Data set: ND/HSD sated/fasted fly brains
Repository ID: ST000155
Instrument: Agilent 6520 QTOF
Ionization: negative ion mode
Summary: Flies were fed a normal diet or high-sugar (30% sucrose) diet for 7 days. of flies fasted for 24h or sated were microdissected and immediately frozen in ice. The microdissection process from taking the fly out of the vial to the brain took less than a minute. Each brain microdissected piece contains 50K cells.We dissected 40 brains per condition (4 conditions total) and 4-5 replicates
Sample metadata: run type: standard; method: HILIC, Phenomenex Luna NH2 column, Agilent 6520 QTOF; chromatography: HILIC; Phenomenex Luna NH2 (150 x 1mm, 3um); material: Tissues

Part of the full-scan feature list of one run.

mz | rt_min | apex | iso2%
233.062 | 28.10 | 8.9e2 | -
193.053 | 28.10 | 8.8e2 | -
1031.980 | 28.10 | 6.0e2 | -
196.993 | 28.11 | 6.6e2 | -
415.875 | 28.11 | 5.8e2 | -
177.041 | 28.13 | 1.2e3 | -
212.918 | 28.13 | 1.1e3 | -
290.905 | 28.13 | 7.0e2 | -
129.090 | 28.13 | 6.6e2 | -
268.155 | 28.15 | 6.1e2 | -
1042.044 | 28.15 | 5.2e2 | -
211.927 | 28.16 | 7.6e2 | -
143.108 | 28.18 | 1.2e3 | -
116.962 | 28.20 | 9.9e2 | -
325.020 | 28.20 | 7.1e2 | -
280.985 | 28.20 | 5.6e2 | -
318.149 | 28.20 | 5.4e2 | -
259.922 | 28.23 | 6.3e2 | -
368.882 | 28.23 | 5.3e2 | -
353.857 | 28.25 | 1.3e3 | -
257.928 | 28.25 | 5.5e2 | -
330.906 | 28.26 | 6.7e2 | -
212.914 | 28.30 | 1.2e3 | -
346.879 | 28.30 | 7.9e2 | -
285.047 | 28.31 | 1.4e3 | -
1015.979 | 28.31 | 9.2e2 | -
552.804 | 28.31 | 7.6e2 | -
247.044 | 28.33 | 1.3e3 | -
152.931 | 28.35 | 1.1e3 | -
196.994 | 28.35 | 5.3e2 | -
518.841 | 28.35 | 5.0e2 | -
416.270 | 28.36 | 5.4e2 | -
138.019 | 28.36 | 5.1e2 | -
174.060 | 28.38 | 9.4e2 | -
175.957 | 28.38 | 5.3e2 | -
414.873 | 28.41 | 1.1e3 | -
225.013 | 28.41 | 9.3e2 | -
174.057 | 28.43 | 1.1e3 | -
209.069 | 28.43 | 7.5e2 | -
94.980 | 28.43 | 5.1e2 | -
